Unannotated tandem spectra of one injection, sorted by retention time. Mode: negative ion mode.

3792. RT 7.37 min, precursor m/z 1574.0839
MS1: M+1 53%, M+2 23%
mz,intensity
1557.9685,2
798.5674,45
797.5624,55
700.6111,2
514.2899,4
513.2853,12
301.8920,2
301.7052,4
297.5561,2
284.2675,23
283.2646,100
215.9601,21
215.9383,3
125.2680,2

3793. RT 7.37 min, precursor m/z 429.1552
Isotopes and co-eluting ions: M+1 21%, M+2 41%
mz,intensity
429.1552,77
385.1617,1
283.2646,2
216.0058,5
163.0759,2
162.8929,100
161.8935,8
160.8923,2
146.8979,1
145.8899,2
144.8715,1
79.9565,1

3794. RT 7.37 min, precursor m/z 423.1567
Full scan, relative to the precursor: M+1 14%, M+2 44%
mz,intensity
423.1568,77
402.9819,1
382.9971,1
379.1670,1
362.9886,1
215.9891,7
156.8943,100
139.8908,1

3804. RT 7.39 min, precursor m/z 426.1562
mz,intensity
426.1561,81
301.7100,1
159.8933,100
158.8925,11
143.8986,2
142.8902,1
116.9278,1
99.9243,1
96.9591,2
60.9320,2

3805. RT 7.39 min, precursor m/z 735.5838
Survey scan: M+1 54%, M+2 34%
mz,intensity
414.9947,42
301.7046,86
65.1557,37
60.9319,100
54.5932,36

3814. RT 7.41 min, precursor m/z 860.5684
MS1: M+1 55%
mz,intensity
826.5605,9
514.8771,6
365.2697,26
347.2594,100
281.2487,60
267.1970,9
218.9753,22
196.0388,10
148.8532,5
140.0118,9
78.9584,7

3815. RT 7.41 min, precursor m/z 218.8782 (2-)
mz,intensity
198.9996,11
198.9812,6
190.9928,4
179.0098,3
178.9921,7
175.0378,3
174.9892,11
170.9871,4
160.8417,100
158.8940,8
157.8848,4
142.8975,5
132.9897,4
60.9323,3

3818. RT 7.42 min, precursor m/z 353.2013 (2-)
mz,intensity
353.2012,100
332.9931,1
312.9907,1
295.3006,2
266.9879,1
216.6855,1
216.6605,4
183.0132,1
122.9751,3
102.9479,1
96.9592,32
94.9793,1
79.9563,2
60.6851,1

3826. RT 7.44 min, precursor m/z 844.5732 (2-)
mz,intensity
844.5781,10
826.5632,35
810.5638,13
702.2211,4
478.2920,3
462.2970,4
365.2707,24
347.2598,100
301.2164,5
281.2492,50
275.2003,5
255.2317,4
249.1838,4
140.0114,5

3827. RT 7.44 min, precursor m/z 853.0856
mz,intensity
853.0943,77
415.2334,11
413.2109,13
347.2586,23
279.2339,64
277.2177,100
275.2015,22
241.0118,75
223.0019,11
213.0148,22
152.9945,42
96.9688,15
78.9582,65
60.9308,22

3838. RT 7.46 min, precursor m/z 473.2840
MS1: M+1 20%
mz,intensity
473.2834,100
457.2524,2
432.9924,2
205.1596,4
168.8603,1
164.8355,8
163.8396,3
162.8387,37
60.9343,2
60.9310,2

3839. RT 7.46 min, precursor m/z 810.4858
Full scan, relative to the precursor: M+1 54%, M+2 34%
mz,intensity
557.4662,13
349.2223,13
347.2602,26
309.1485,13
277.2176,80
275.2019,100
199.8868,13
78.9580,15

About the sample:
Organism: Danio rerio
Mass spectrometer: Thermo Q Exactive HF-X Orbitrap
Method: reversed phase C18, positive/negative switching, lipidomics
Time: 4 weeks
Genotype: wild type
Material: muscle
Sample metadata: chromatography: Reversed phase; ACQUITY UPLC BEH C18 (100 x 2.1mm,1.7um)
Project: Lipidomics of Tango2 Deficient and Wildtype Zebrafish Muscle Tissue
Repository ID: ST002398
